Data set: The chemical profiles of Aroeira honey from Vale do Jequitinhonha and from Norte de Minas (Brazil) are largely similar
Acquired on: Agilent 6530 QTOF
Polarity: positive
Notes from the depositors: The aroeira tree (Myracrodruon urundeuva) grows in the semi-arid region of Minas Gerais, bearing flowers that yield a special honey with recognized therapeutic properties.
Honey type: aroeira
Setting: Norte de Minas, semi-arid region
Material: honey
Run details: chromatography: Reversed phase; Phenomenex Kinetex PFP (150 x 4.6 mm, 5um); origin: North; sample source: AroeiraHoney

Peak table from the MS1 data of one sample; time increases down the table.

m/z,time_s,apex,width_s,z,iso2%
235.044,637,2.9e3,5,-,-
240.091,637,1.4e3,9,-,-
105.033,637,9.9e2,17,-,-
177.021,638,2.2e3,4,-,-
240.995,638,1.9e3,4,-,-
407.058,638,1.9e3,3,-,-
363.122,638,1.9e3,4,1,-
417.085,638,1.7e3,3,-,-
356.104,638,1.3e3,4,-,-
256.966,638,1.3e3,3,-,-
186.043,638,2.4e3,2,-,-
189.049,638,2.2e3,4,-,-
371.082,638,1.9e3,2,-,-
401.110,638,1.7e3,7,1,-
110.068,638,1.2e3,6,-,-
357.104,638,1.2e3,3,-,-
391.077,638,1.2e3,3,-,-
225.015,638,1.1e3,4,-,-
207.028,638,1.0e3,4,-,-
163.037,638,1.0e3,11,-,-
151.111,638,1.0e3,23,-,-
517.227,639,1.9e3,4,-,-
127.073,639,1.5e3,8,-,-
460.275,639,1.4e3,5,-,-
441.296,639,1.2e3,18,-,-
373.179,639,1.1e3,5,-,-
356.176,639,2.3e3,9,-,-
280.096,639,1.4e3,3,-,-
386.151,639,1.4e3,3,-,-
303.171,639,1.3e3,6,-,-
313.171,639,1.1e3,6,-,-
183.100,640,1.2e3,3,-,-
111.092,640,1.2e3,10,-,-
216.977,640,1.2e3,11,-,-
179.142,640,3.0e3,19,-,-
345.153,640,2.1e3,8,-,-
327.140,641,1.4e3,7,-,-
273.186,641,1.1e3,6,-,-
463.218,641,1.1e3,3,-,-
135.043,641,4.3e3,6,-,-
245.074,641,1.3e3,8,-,-
383.124,642,2.3e3,4,-,-
190.025,642,1.5e3,4,-,-
210.126,642,1.4e3,6,-,-
213.065,642,1.1e3,8,-,-
501.187,642,9.9e2,15,-,-
379.102,642,2.1e3,8,-,-
263.091,642,1.8e3,4,-,-
123.079,642,1.7e3,13,-,-
547.332,642,1.3e3,4,-,-
515.152,642,9.8e2,17,-,-
281.034,643,3.6e3,4,1,-
105.069,643,2.9e3,11,-,-
265.057,643,2.5e3,6,-,-
564.358,643,2.1e3,4,1,-
453.083,643,2.0e3,3,-,-
119.048,643,1.6e3,6,-,-
324.136,643,1.6e3,3,-,-
108.056,643,1.6e3,4,-,-
293.140,643,1.5e3,4,-,-
186.149,643,9.9e2,4,-,-
369.148,643,4.6e3,4,1,-
151.074,643,3.9e3,5,1,-
219.059,643,3.2e3,6,-,-
179.069,643,2.9e3,10,-,-
161.058,643,2.6e3,5,-,-
135.079,643,2.5e3,4,-,-
134.071,643,1.9e3,4,-,-
109.010,643,1.8e3,4,-,-
220.096,643,1.6e3,4,-,-
333.004,643,1.3e3,6,-,-
118.041,643,1.2e3,5,-,-
477.823,643,1.2e3,50,-,-
281.094,643,1.1e3,6,-,-
296.148,643,1.1e3,7,-,-
348.084,643,1.0e3,7,-,-
350.109,643,1.0e3,3,-,-
175.086,643,9.9e2,4,-,-
223.005,644,4.4e3,5,-,-
161.060,644,2.5e3,9,-,-
414.269,644,2.0e3,71,-,-
179.071,644,1.9e3,6,-,-
190.049,644,1.5e3,3,-,-
351.132,644,1.4e3,8,-,-
415.123,644,1.1e3,4,-,-
120.054,644,1.1e3,4,-,-
243.939,644,9.9e2,16,-,-
107.048,644,1.3e3,15,-,-
315.137,645,4.3e3,4,1,-
371.168,645,2.5e3,8,-,-
165.054,645,2.5e3,7,-,-
241.943,645,2.2e3,91,-,-
367.066,645,2.0e3,33,-,-
268.063,645,1.0e3,17,-,-
189.064,645,1.4e3,5,-,-
116.929,645,1.2e3,6,-,-
349.180,645,1.0e3,12,-,-
256.106,645,1.0e3,3,-,-
285.124,646,2.6e3,11,-,-
373.182,646,2.0e3,5,-,-
